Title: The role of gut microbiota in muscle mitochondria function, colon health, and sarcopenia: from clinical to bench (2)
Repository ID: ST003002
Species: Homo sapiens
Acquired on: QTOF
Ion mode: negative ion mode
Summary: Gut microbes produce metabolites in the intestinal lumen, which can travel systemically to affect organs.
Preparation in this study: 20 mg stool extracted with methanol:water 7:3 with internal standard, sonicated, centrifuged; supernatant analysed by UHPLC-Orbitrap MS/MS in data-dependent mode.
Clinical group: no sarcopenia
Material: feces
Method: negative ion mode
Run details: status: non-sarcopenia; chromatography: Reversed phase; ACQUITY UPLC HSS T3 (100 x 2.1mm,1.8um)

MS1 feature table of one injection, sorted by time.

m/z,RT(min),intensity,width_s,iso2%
119.053,3.61,1.5e3,18,-
187.861,3.61,5.7e2,36,-
310.066,3.61,4.8e2,2,-
89.007,3.61,3.1e2,7,-
362.125,3.62,6.7e2,3,-
319.128,3.62,3.1e2,2,-
361.139,3.62,1.5e3,3,-
141.017,3.63,5.6e2,90,-
331.082,3.63,3.8e2,4,-
201.889,3.63,3.4e2,17,-
271.948,3.63,3.4e2,6,-
360.107,3.63,2.8e2,2,-
217.108,3.64,5.5e2,4,-
493.241,3.64,3.6e2,2,-
171.066,3.64,3.0e2,3,-
176.837,3.65,7.9e2,45,-
269.952,3.65,5.2e2,24,-
224.826,3.65,4.9e2,73,-
363.109,3.65,4.3e2,3,-
386.156,3.66,9.6e2,3,-
261.161,3.66,8.6e2,6,-
598.355,3.66,7.7e2,3,-
421.127,3.66,4.4e2,4,-
391.102,3.66,3.2e2,3,-
165.056,3.67,1.5e3,3,-
359.136,3.67,1.0e3,6,-
136.077,3.67,9.6e2,3,-
357.121,3.67,7.3e2,3,-
165.912,3.67,3.2e2,5,-
321.145,3.67,1.6e3,4,-
384.141,3.67,6.3e2,2,-
379.179,3.67,5.8e2,4,-
259.145,3.67,5.3e2,2,-
491.227,3.68,1.7e3,3,-
220.846,3.68,4.0e2,35,-
554.223,3.68,3.6e2,2,-
193.816,3.68,3.1e2,17,-
194.046,3.69,5.2e2,3,-
351.993,3.69,3.4e2,2,-
365.972,3.70,1.3e3,2,-
403.947,3.70,8.9e2,3,-
367.969,3.70,8.8e2,2,-
401.949,3.70,8.2e2,3,-
387.971,3.70,4.1e2,2,-
304.104,3.70,4.1e2,2,-
263.090,3.71,6.3e2,3,-
342.050,3.71,3.2e2,2,-
184.098,3.72,8.8e2,3,-
261.134,3.72,3.5e2,3,-
361.134,3.72,3.4e2,3,-
287.186,3.72,9.2e2,3,-
129.092,3.72,4.0e2,4,-
192.958,3.73,6.5e2,33,-
327.086,3.74,1.0e3,4,-
146.966,3.74,9.8e2,75,-
311.114,3.74,8.9e2,3,-
99.082,3.74,6.0e2,31,-
373.092,3.75,5.1e2,2,-
239.997,3.76,4.4e2,4,-
111.082,3.77,1.6e3,3,-
297.947,3.77,1.0e3,3,-
335.920,3.77,7.9e2,3,-
183.103,3.77,6.5e2,3,-
299.943,3.77,5.9e2,2,-
195.064,3.77,5.6e2,2,-
285.134,3.77,3.3e2,4,-
333.922,3.77,6.6e2,3,-
164.035,3.77,6.0e2,3,-
120.045,3.77,5.1e2,3,-
317.160,3.77,4.0e2,3,-
311.150,3.77,3.8e2,3,-
217.851,3.77,3.8e2,18,-
387.106,3.77,3.3e2,3,-
229.108,3.78,3.2e2,5,-
133.033,3.78,3.0e2,2,-
168.887,3.79,7.0e2,35,-
259.816,3.80,1.0e3,37,-
137.025,3.80,7.7e2,3,-
244.064,3.80,6.0e2,3,-
201.889,3.80,3.5e2,17,-
197.903,3.81,3.9e2,34,-
219.124,3.81,3.2e2,6,-
335.185,3.81,3.2e2,2,-
315.180,3.81,2.6e2,4,-
294.036,3.82,8.1e2,3,-
338.025,3.82,6.6e2,3,-
595.143,3.82,4.2e2,5,-
303.087,3.82,2.9e2,3,-
514.892,3.82,2.8e2,12,-
363.942,3.82,2.7e2,4,-
275.150,3.83,7.7e2,4,-
163.040,3.83,5.0e2,2,-
199.097,3.84,4.2e2,37,-
346.150,3.84,3.7e2,2,-
283.155,3.85,1.7e3,3,-
225.113,3.85,5.9e2,9,-
203.832,3.85,4.8e2,34,-
198.907,3.85,3.2e2,6,-
361.222,3.86,1.7e3,6,-
462.004,3.86,4.7e2,2,-
424.218,3.86,4.1e2,3,-
189.858,3.86,3.7e2,35,-
386.140,3.86,3.7e2,2,-
426.029,3.86,1.2e3,3,-
364.160,3.86,1.0e3,3,-
428.027,3.86,8.4e2,3,-
526.282,3.86,5.4e2,3,-
345.104,3.86,4.2e2,2,-
258.171,3.86,3.2e2,2,-
231.123,3.87,4.9e2,4,-
361.101,3.87,4.7e2,3,-
271.154,3.87,3.1e2,3,-
332.113,3.88,1.6e3,3,-
395.108,3.88,7.5e2,3,-
244.118,3.88,5.5e2,2,-
197.765,3.88,4.0e2,6,-
229.108,3.88,3.4e2,5,-
368.090,3.88,3.0e2,2,-
201.026,3.88,2.9e2,3,-
233.093,3.89,1.2e3,3,-
222.952,3.89,6.1e2,36,-
327.894,3.89,4.7e2,5,-
405.118,3.89,4.5e2,10,-
165.913,3.89,4.0e2,11,-
373.185,3.89,3.5e2,4,-
345.061,3.90,8.2e2,6,-
305.150,3.91,8.5e2,4,-
217.107,3.91,5.3e2,3,-
195.933,3.91,4.8e2,35,-
170.884,3.91,4.6e2,34,-
157.087,3.91,9.0e2,30,-
348.166,3.91,5.2e2,3,-
321.145,3.91,4.6e2,2,-
438.131,3.93,8.3e2,4,-
209.948,3.93,7.8e2,12,-
201.834,3.93,6.9e2,36,-
117.020,3.93,3.8e2,43,-
447.139,3.93,3.2e2,2,-
166.866,3.93,3.0e2,8,-
465.150,3.94,1.2e3,4,-
222.831,3.94,5.7e2,74,-
500.121,3.94,4.6e2,3,-
121.066,3.95,8.6e2,4,-
177.845,3.95,5.3e2,36,-
287.150,3.95,4.8e2,4,-
343.082,3.96,7.3e2,3,-
375.108,3.96,6.4e2,6,-
241.117,3.96,6.0e2,2,-
145.862,3.96,3.5e2,8,-
187.007,3.96,1.4e3,4,-
579.169,3.96,8.3e2,3,-
415.200,3.96,7.8e2,4,-
526.282,3.96,6.7e2,3,-
243.898,3.96,4.0e2,10,-
615.147,3.97,6.0e2,2,-
642.166,3.97,5.6e2,2,-
209.081,3.97,4.8e2,2,-
217.851,3.97,3.3e2,4,-
313.164,3.97,2.7e2,2,-
259.118,3.98,4.8e2,2,-
213.113,3.98,4.2e2,20,-
278.102,3.98,3.4e2,5,-
500.217,3.99,7.2e2,2,-
376.923,3.99,3.9e2,2,-
314.060,3.99,3.5e2,3,-
386.156,4.00,1.5e3,6,-
316.912,4.00,1.3e3,3,-
136.077,4.00,1.2e3,5,-
318.909,4.00,1.1e3,3,-
238.074,4.00,8.0e2,3,-
361.134,4.00,6.8e2,6,-
279.171,4.00,6.0e2,4,-
317.033,4.00,4.7e2,3,-
373.153,4.00,4.6e2,7,-
320.906,4.00,4.3e2,3,-
185.083,4.00,4.2e2,2,-
214.030,4.00,4.0e2,3,-
155.065,4.01,1.7e3,3,-
305.150,4.01,1.4e3,3,-
480.238,4.01,6.3e2,3,-
241.049,4.01,5.9e2,3,-
400.171,4.01,4.8e2,21,-
203.129,4.01,3.5e2,4,-
365.079,4.01,7.8e2,3,-
215.129,4.01,5.2e2,63,-
93.035,4.02,7.9e2,6,-
307.166,4.02,7.7e2,3,-
223.841,4.02,5.9e2,36,-
241.108,4.02,3.9e2,3,-
367.077,4.02,2.6e2,2,-
137.025,4.03,1.1e3,6,-
158.847,4.03,2.9e2,8,-
553.173,4.04,7.5e2,3,-
241.145,4.04,4.8e2,2,-
479.264,4.04,3.9e2,2,-
514.892,4.04,2.9e2,3,-
261.161,4.05,1.5e3,6,-
421.127,4.05,6.2e2,5,-
493.242,4.05,3.3e2,3,-
528.234,4.06,9.4e2,2,-
289.165,4.06,4.1e2,2,-
263.059,4.06,3.9e2,2,-
362.055,4.06,2.9e2,3,-
142.066,4.06,1.1e3,3,-
378.155,4.06,6.0e2,3,-
363.098,4.06,4.4e2,2,-
328.042,4.06,4.3e2,3,-
407.178,4.06,4.3e2,2,-
256.038,4.06,3.3e2,2,-
131.038,4.06,3.2e2,2,-
375.098,4.06,3.0e2,3,-
409.139,4.07,1.7e3,3,-
130.066,4.07,1.7e3,4,-
186.056,4.07,1.5e3,3,-
174.056,4.07,1.3e3,4,-
423.119,4.07,1.1e3,3,-
407.123,4.07,1.1e3,3,-
349.119,4.07,9.9e2,4,-
289.044,4.07,9.6e2,4,-
236.056,4.07,9.2e2,3,-
421.104,4.07,8.9e2,3,-
132.046,4.07,7.8e2,4,-
265.046,4.07,7.8e2,4,-
190.051,4.07,7.6e2,3,-
218.045,4.07,6.5e2,3,-
405.109,4.07,5.9e2,3,-
191.046,4.07,5.5e2,4,-
234.041,4.07,5.1e2,2,-
437.098,4.07,4.3e2,3,-
439.112,4.07,4.3e2,2,-
381.191,4.07,4.2e2,2,-
160.041,4.07,3.7e2,2,-
187.098,4.07,3.4e2,18,-
365.114,4.07,3.4e2,2,-
347.103,4.07,3.0e2,3,-
127.871,4.08,1.4e3,5,-
146.062,4.08,1.1e3,4,-
324.016,4.08,6.3e2,3,-
346.972,4.08,4.5e2,3,-
445.188,4.08,4.4e2,4,-
129.055,4.08,4.2e2,5,-
332.926,4.08,3.6e2,2,-
193.050,4.09,1.3e3,3,-
398.156,4.09,4.7e2,5,-
262.025,4.10,5.7e2,5,-
103.920,4.10,3.5e2,6,-
227.129,4.10,2.9e2,4,-
373.151,4.11,4.7e2,13,-
183.064,4.11,7.0e2,2,-
339.156,4.11,4.3e2,5,-
285.170,4.11,3.4e2,2,-
158.847,4.12,3.8e2,4,-
153.092,4.12,2.8e2,3,-
319.128,4.13,5.0e2,6,-
185.082,4.13,4.2e2,8,-
299.019,4.14,1.5e3,17,-
259.145,4.14,9.5e2,4,-
303.135,4.14,7.0e2,3,-
344.004,4.14,6.4e2,16,-
187.861,4.14,4.9e2,34,-
371.136,4.14,3.7e2,3,-
983.988,4.14,3.6e2,13,-
229.108,4.15,1.0e3,3,-
301.071,4.15,7.9e2,3,-
179.841,4.15,4.6e2,10,-
269.045,4.15,3.6e2,2,-
291.127,4.15,2.9e2,3,-
554.222,4.16,1.4e3,3,-
707.148,4.16,9.5e2,3,-
447.237,4.16,8.2e2,3,-
589.194,4.16,5.6e2,3,-
495.259,4.16,1.6e3,3,-
558.253,4.16,5.3e2,2,-
331.176,4.16,4.9e2,5,-
213.113,4.16,4.1e2,16,-
981.016,4.16,3.6e2,17,-
531.234,4.16,3.5e2,2,-
197.903,4.16,2.9e2,6,-
289.165,4.17,1.3e3,3,-
445.221,4.17,9.9e2,3,-
407.174,4.17,3.4e2,6,-
189.858,4.17,3.4e2,5,-
343.082,4.17,3.3e2,3,-
193.815,4.17,3.0e2,4,-
552.207,4.18,7.4e2,3,-
319.190,4.18,5.7e2,2,-
203.832,4.18,4.1e2,13,-
299.129,4.19,6.5e2,3,-
447.204,4.19,5.4e2,3,-
359.147,4.19,4.4e2,3,-
177.845,4.19,3.2e2,9,-
679.296,4.20,4.7e2,2,-
245.139,4.21,9.8e2,3,-
369.119,4.21,5.5e2,3,-
651.054,4.21,5.2e2,3,-
257.138,4.21,4.2e2,12,-
755.934,4.21,4.1e2,2,-
227.129,4.21,3.1e2,4,-
361.165,4.21,1.3e3,3,-
493.243,4.21,6.0e2,3,-
727.041,4.21,5.2e2,2,-
653.052,4.21,4.9e2,2,-
461.985,4.22,1.2e3,3,-
463.982,4.22,1.1e3,3,-
271.134,4.22,8.1e2,3,-
426.008,4.22,6.0e2,2,-
376.140,4.23,4.8e2,2,-
287.149,4.23,4.5e2,8,-
345.154,4.23,4.1e2,2,-
189.858,4.23,3.0e2,9,-
217.850,4.23,2.9e2,9,-
581.105,4.24,6.5e2,4,-
361.222,4.24,4.9e2,17,-
497.273,4.24,4.1e2,2,-
583.103,4.24,4.1e2,6,-
166.866,4.24,2.7e2,3,-
311.149,4.25,4.5e2,4,-
343.142,4.25,4.0e2,3,-
271.155,4.26,4.4e2,34,-
164.836,4.26,1.4e3,75,-
433.113,4.26,9.4e2,3,-
183.064,4.26,8.7e2,3,-
273.134,4.26,7.9e2,4,-
199.098,4.26,6.6e2,6,-
245.081,4.26,5.8e2,3,-
259.049,4.27,1.1e3,3,-
475.964,4.27,1.1e3,3,-
441.985,4.27,7.5e2,2,-
400.100,4.27,7.4e2,2,-
262.024,4.27,5.8e2,2,-
353.096,4.27,5.1e2,2,-
117.020,4.27,4.4e2,47,-
241.123,4.28,1.5e3,3,-
351.100,4.28,1.4e3,3,-
439.987,4.28,1.0e3,3,-
477.961,4.28,9.4e2,3,-
413.091,4.28,8.0e2,3,-
285.113,4.28,4.8e2,2,-
429.116,4.28,4.4e2,2,-
373.083,4.28,4.4e2,2,-
435.072,4.28,4.3e2,2,-
241.107,4.28,3.8e2,14,-
505.207,4.29,1.3e3,3,-
481.127,4.29,7.3e2,3,-
385.168,4.29,4.4e2,3,-
375.107,4.29,3.9e2,3,-
514.892,4.29,3.3e2,8,-
145.863,4.30,2.5e2,10,-
319.128,4.31,4.4e2,3,-
195.933,4.31,4.3e2,28,-
301.165,4.31,2.8e2,5,-
119.037,4.31,3.2e2,9,-
657.287,4.31,2.6e2,2,-
225.927,4.32,6.7e2,34,-
197.082,4.32,4.5e2,5,-
733.273,4.32,4.4e2,3,-
356.098,4.33,1.1e3,3,-
164.066,4.33,7.2e2,3,-
417.194,4.33,6.8e2,3,-
120.075,4.33,6.7e2,3,-
263.095,4.33,5.8e2,3,-
168.887,4.33,3.5e2,7,-
165.913,4.33,2.5e2,5,-
192.958,4.34,5.0e2,20,-
197.903,4.35,3.8e2,9,-
563.153,4.35,3.8e2,4,-
411.110,4.36,7.7e2,4,-
243.898,4.36,3.3e2,3,-
259.816,4.36,1.1e3,35,-
303.135,4.36,5.0e2,3,-
158.847,4.36,3.3e2,13,-
210.113,4.37,6.2e2,2,-
222.952,4.37,5.1e2,35,-
343.142,4.37,4.4e2,2,-
203.832,4.37,3.4e2,3,-
179.840,4.37,3.3e2,4,-
157.087,4.38,1.5e3,35,-
335.160,4.38,9.9e2,4,-
259.146,4.38,5.9e2,2,-
189.957,4.38,4.8e2,5,-
437.123,4.38,3.9e2,3,-
367.988,4.38,3.8e2,2,-
177.845,4.38,3.2e2,7,-
466.291,4.39,5.6e2,9,-
649.286,4.40,1.5e3,4,-
248.979,4.40,5.8e2,2,-
255.123,4.40,3.5e2,2,-
579.148,4.40,3.2e2,4,-
268.953,4.40,2.8e2,5,-
150.002,4.40,1.5e3,3,-
439.831,4.40,1.1e3,3,-
441.827,4.40,1.0e3,3,-
345.154,4.40,5.0e2,3,-
479.263,4.40,4.0e2,2,-
443.825,4.40,3.9e2,2,-
341.196,4.40,3.9e2,18,-
173.118,4.40,3.6e2,7,-
341.985,4.40,3.2e2,2,-
406.207,4.41,9.7e2,8,-
347.938,4.41,9.3e2,3,-
